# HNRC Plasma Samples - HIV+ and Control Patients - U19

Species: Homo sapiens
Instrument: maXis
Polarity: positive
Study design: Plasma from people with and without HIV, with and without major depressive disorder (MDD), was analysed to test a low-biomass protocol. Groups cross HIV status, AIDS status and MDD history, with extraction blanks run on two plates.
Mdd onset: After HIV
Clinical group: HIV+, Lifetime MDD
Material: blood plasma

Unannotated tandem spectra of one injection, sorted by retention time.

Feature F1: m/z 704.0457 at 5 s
84.084 4
602.017 12
622.029 4
644.011 100
645.007 13

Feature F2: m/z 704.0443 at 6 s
602.023 19
622.025 7
644.009 100
645.019 19
646.010 6
685.992 5

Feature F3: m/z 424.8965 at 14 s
112.895 25
114.893 12
134.017 35
191.040 35
199.990 40
255.031 17
323.021 16
337.039 20
381.026 100
390.987 12

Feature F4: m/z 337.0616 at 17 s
132.003 48
146.018 32
175.046 20
178.009 20
203.077 30
204.024 68
221.050 13
233.050 17
279.056 67
337.062 100

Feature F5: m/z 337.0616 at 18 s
132.002 43
146.019 38
175.046 25
178.008 27
203.077 33
204.023 66
233.051 22
261.046 17
279.057 58
337.062 100

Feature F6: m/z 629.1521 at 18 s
160.060 5
247.069 3
293.097 7
305.067 3
315.083 12
316.082 3
331.046 10
337.062 100
338.065 14
349.052 3

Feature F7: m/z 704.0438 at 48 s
84.083 5
86.098 6
602.025 21
622.024 5
644.013 100
645.018 10
646.014 5

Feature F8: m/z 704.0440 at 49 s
84.081 5
602.021 10
622.028 7
644.010 100
645.013 20

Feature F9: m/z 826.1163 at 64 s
146.060 2
159.090 2
188.070 34
189.075 6
205.098 14
206.100 2
540.009 3
622.028 100
623.032 15
624.031 3

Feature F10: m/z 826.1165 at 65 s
146.060 2
188.070 33
189.074 5
205.098 14
206.101 2
540.007 2
622.029 100
623.034 12
624.034 2

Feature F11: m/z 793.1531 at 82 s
137.093 3
154.122 17
155.125 4
172.133 100
173.136 12
644.023 1

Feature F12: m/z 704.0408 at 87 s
602.033 18
622.026 7
644.009 100
645.015 21

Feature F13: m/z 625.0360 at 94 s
393.971 3
415.972 2
455.987 2
475.993 3
477.990 5
540.006 13
541.009 2
558.017 4
622.029 100
623.031 19

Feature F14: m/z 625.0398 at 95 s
393.971 3
415.973 2
455.988 2
475.994 2
477.990 5
540.006 12
541.010 2
558.017 4
622.029 100
623.031 19

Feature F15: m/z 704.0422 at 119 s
602.030 11
622.025 7
644.014 100
645.015 10
685.967 5

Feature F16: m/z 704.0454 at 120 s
86.098 5
386.989 4
602.022 16
644.010 100
645.014 12

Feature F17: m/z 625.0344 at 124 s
393.971 2
415.973 2
455.987 2
475.994 2
477.990 4
540.006 11
541.008 2
558.017 4
622.029 100
623.032 19

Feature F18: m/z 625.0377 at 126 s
393.970 3
413.978 2
455.987 2
475.994 3
477.989 5
540.006 12
541.010 2
558.017 4
622.029 100
623.032 18

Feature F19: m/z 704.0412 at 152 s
232.982 7
602.031 8
622.032 5
644.013 100
645.018 17
646.013 5

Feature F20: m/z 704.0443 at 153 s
232.987 9
602.026 10
622.025 9
644.009 100
645.007 15
685.978 5

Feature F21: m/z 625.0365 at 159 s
393.970 3
415.972 2
455.988 2
475.995 2
477.990 4
540.006 12
541.009 2
558.016 4
622.029 100
623.032 18

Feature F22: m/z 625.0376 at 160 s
393.970 3
415.973 2
455.988 2
475.994 3
477.990 5
540.006 13
541.010 2
558.017 4
622.029 100
623.032 20

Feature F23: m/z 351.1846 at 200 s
70.066 22
110.070 17
136.075 17
167.093 25
195.089 31
211.121 17
222.086 26
239.113 100
240.117 15
349.182 19

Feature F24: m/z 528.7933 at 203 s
70.066 14
112.086 13
175.117 15
187.144 76
215.141 12
345.225 13
355.699 23
364.215 100
364.715 55
528.795 76

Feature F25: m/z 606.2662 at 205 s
113.107 3
155.116 3
260.173 4
281.110 2
281.149 21
282.152 4
430.233 100
431.236 29
432.241 7
606.268 22

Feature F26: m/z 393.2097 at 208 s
110.071 8
136.074 9
352.203 11
393.209 100

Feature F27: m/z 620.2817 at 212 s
393.971 18
415.974 14
444.251 43
445.253 14
455.989 20
475.993 19
477.989 34
540.007 100
558.017 36
620.281 48

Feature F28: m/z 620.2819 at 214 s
393.971 22
413.977 13
415.973 13
444.250 30
455.987 20
475.993 21
477.989 39
540.006 100
558.017 31
620.282 28

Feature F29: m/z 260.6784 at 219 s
84.082 28
84.960 4
86.097 29
120.081 100
121.085 15
129.103 20
130.085 39
131.003 5
147.114 21

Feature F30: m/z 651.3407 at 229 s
136.076 30
165.054 16
182.081 56
202.082 17
239.102 53
296.123 15
540.304 17
554.300 100
554.800 54
555.302 28

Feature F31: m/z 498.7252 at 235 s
110.070 28
120.081 100
121.083 11
166.086 24
187.107 5
225.099 8
334.151 10
352.160 23
434.184 7
478.204 5

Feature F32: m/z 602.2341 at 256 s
155.117 3
260.175 2
279.170 17
280.173 2
286.191 2
410.243 4
426.201 4
428.254 100
429.258 21
430.264 2

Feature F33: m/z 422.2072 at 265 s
132.081 4
200.093 4
238.133 20
254.127 6
255.136 23
256.137 7
282.159 6
287.126 21
298.155 13
422.207 100

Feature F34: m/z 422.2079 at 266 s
132.078 5
238.135 21
254.131 4
255.135 18
256.141 7
282.158 10
287.126 15
298.157 14
385.047 5
422.207 100

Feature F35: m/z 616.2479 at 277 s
263.142 29
316.162 17
331.952 23
413.978 43
440.216 85
441.221 28
455.990 18
475.993 27
477.984 26
540.009 100

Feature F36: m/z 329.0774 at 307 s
154.066 8
168.044 7
197.072 10
240.061 9
251.058 44
252.062 38
253.060 12
268.060 100
269.060 16
329.077 33

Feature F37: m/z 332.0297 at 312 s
183.068 46
184.075 100
218.037 39
225.040 36
238.047 48
240.003 49
248.010 87
253.069 53
260.009 97
262.005 35

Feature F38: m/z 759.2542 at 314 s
235.064 42
253.075 54
271.086 100
297.064 29
315.075 73
431.173 55
475.163 68
519.153 97
520.157 33
537.164 40

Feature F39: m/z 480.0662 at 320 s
304.034 100
305.037 14
306.031 31
307.036 3

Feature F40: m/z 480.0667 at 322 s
304.034 100
305.038 16
306.032 33
307.035 4

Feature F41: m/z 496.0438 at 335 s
113.024 4
141.018 13
287.029 4
317.996 23
318.998 5
320.012 100
321.015 18
322.009 34
323.012 5
362.024 5

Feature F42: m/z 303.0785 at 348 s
181.065 8
182.072 41
183.079 5
183.170 5
217.041 89
218.045 18
219.039 31
220.042 7
240.232 100
241.237 20

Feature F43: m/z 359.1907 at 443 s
128.985 6
185.064 6
209.050 9
227.061 9
247.063 7
265.073 6
341.178 100
342.179 24
343.175 11
359.188 41

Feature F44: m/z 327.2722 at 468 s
77.006 18
95.014 16
131.085 7
184.205 14
186.222 100
187.225 20

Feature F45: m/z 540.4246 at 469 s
81.068 6
102.090 7
123.117 20
283.264 34
284.265 6
340.322 100
341.324 28
342.330 4
366.336 9
540.428 24

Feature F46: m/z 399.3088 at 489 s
217.104 1
311.293 2
341.178 10
342.180 2
359.191 2
399.308 100

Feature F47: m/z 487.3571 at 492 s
245.225 5
487.361 100

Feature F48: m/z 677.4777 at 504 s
350.759 2
351.221 5
353.267 12
367.199 3
373.205 3
675.449 2
677.478 100

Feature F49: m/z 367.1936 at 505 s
98.974 4
105.000 11
139.006 5
170.027 4
191.038 7
192.044 5
209.050 5
241.073 5
277.107 4
367.195 100

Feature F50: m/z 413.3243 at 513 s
209.074 6
319.194 19
337.205 19
355.220 5
413.325 100

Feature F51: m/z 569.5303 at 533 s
93.036 6
117.037 8
123.044 6
184.888 6
317.251 11
533.326 6
535.343 6
551.527 9
552.520 7
569.533 100

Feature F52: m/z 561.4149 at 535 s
137.093 3
184.890 3
281.175 4
283.191 5
337.237 10
339.255 7
559.132 100
559.402 21
561.411 94

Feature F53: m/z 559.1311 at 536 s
184.891 2
223.065 4
226.045 3
301.058 6
301.209 2
355.065 3
357.069 5
358.064 3
557.384 5
559.133 100

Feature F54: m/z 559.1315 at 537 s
225.043 3
269.001 4
300.063 4
301.068 3
339.258 4
356.071 5
357.068 7
557.384 4
557.460 3
559.132 100

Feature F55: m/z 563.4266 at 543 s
128.108 6
247.165 14
339.251 100
340.253 18
431.355 6
499.400 6
560.142 6
561.122 19
561.407 16
563.431 27

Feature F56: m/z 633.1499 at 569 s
223.064 5
225.060 3
268.997 3
285.013 4
287.004 3
355.074 3
356.068 3
357.068 7
358.069 5
633.149 100

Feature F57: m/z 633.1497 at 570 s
223.065 4
225.062 5
287.009 4
301.059 4
355.071 7
356.069 7
357.068 11
358.069 4
361.030 3
633.149 100

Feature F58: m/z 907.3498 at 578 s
320.227 1
515.192 1
768.275 1
886.365 2
887.364 1
907.350 100

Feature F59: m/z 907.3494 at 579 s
907.094 2
907.206 2
907.352 100

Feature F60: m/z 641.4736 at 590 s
80.948 4
184.887 7
284.818 3
325.212 6
359.216 5
361.233 100
362.234 20
363.240 4
639.435 5
641.476 43

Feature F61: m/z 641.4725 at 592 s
284.821 6
325.213 5
359.217 9
361.233 100
362.233 18
641.471 41

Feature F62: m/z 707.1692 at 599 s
223.063 4
287.007 4
299.063 5
355.070 7
356.071 5
357.068 8
361.024 7
373.098 4
431.089 4
707.168 100

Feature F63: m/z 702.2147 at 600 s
223.063 37
281.051 14
285.010 21
299.063 38
355.071 100
356.070 30
357.066 14
359.029 32
371.100 20
429.088 23

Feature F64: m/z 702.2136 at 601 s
223.064 41
225.043 25
285.010 33
299.062 40
355.069 100
356.071 44
359.029 43
360.026 20
371.099 30
429.090 24

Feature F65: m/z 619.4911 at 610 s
331.954 10
393.972 23
413.978 12
415.973 14
455.987 20
475.994 20
477.990 42
540.007 100
541.010 10
558.017 33

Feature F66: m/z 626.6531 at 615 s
190.901 5
476.993 7
478.990 7
540.010 6
541.006 17
542.017 9
622.032 8
623.031 93
624.033 100
625.037 13

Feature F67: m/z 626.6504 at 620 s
190.902 9
416.972 5
479.000 7
540.007 5
541.010 14
542.008 10
622.027 9
623.033 100
624.034 86
625.040 10

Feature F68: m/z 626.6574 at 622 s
190.903 5
331.957 6
478.985 7
541.009 17
542.006 6
559.022 8
622.022 8
623.033 100
624.035 92
625.031 10

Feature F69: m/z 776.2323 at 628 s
223.064 33
281.051 16
285.010 20
299.062 36
355.070 100
356.071 33
357.066 17
359.028 31
371.101 29
429.088 18

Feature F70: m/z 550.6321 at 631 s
123.041 5
142.938 53
179.066 4
210.186 4
225.045 4
267.122 4
355.071 4
550.628 100

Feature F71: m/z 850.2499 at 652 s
223.064 21
281.051 15
297.082 14
299.061 24
355.070 100
356.071 29
357.069 19
359.028 28
371.102 43
429.089 26

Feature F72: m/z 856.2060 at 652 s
285.010 14
301.063 18
355.070 35
356.070 32
357.068 51
358.066 14
361.025 16
372.102 18
373.098 21
856.204 100

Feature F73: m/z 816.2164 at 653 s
167.054 20
221.084 25
225.042 20
239.095 48
281.050 32
285.009 39
299.061 62
300.066 22
355.071 100
356.071 47

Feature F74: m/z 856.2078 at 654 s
223.064 17
299.060 16
301.062 20
355.070 35
356.070 35
357.071 60
358.071 26
373.097 16
431.089 20
856.206 100

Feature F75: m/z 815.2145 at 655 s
167.055 19
239.095 37
281.052 28
299.060 65
301.059 18
355.068 100
356.072 27
357.067 17
359.028 27
415.037 22

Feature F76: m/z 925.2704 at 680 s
223.065 19
299.062 37
355.070 100
356.071 36
357.068 23
359.029 37
371.101 50
372.103 19
373.094 15
429.089 46

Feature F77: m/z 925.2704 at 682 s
223.064 17
299.061 35
355.069 100
356.070 34
357.068 21
359.029 36
371.100 50
372.101 17
429.089 38
445.118 19

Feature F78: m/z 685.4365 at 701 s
685.436 100

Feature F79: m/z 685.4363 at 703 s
685.436 100

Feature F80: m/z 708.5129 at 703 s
439.207 15
495.266 100
496.268 34
551.328 89
552.333 27
607.391 97
608.394 38
609.405 9
663.454 78
664.453 39

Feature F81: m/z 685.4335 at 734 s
80.946 5
140.973 7
176.063 5
191.028 6
193.083 4
216.923 8
226.949 11
379.171 5
682.552 5
685.433 100

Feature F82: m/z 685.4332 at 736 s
90.978 4
123.041 4
148.981 5
156.987 8
158.964 8
175.032 7
218.919 4
226.948 6
683.637 5
685.432 100

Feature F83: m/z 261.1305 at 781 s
204.060 6
261.129 100

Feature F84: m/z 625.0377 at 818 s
393.971 3
413.978 2
415.974 2
455.987 2
475.995 2
477.989 4
540.007 12
558.017 3
622.029 100
623.032 19

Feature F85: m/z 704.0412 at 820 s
80.949 6
560.664 5
602.023 9
622.033 5
644.012 100
645.012 12

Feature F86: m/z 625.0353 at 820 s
393.970 3
413.978 2
455.988 2
475.994 3
477.989 4
540.006 11
541.008 2
558.018 4
622.029 100
623.032 19

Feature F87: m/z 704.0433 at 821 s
84.081 6
430.828 5
602.032 15
622.025 10
644.008 100
645.015 15

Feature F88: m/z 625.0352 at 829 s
393.970 2
415.972 2
455.989 2
475.993 3
477.990 4
540.006 11
541.011 2
558.018 4
622.029 100
623.032 19

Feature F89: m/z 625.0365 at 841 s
393.971 3
413.978 2
415.973 2
455.988 2
475.995 3
477.990 5
540.006 12
558.018 4
622.029 100
623.031 20
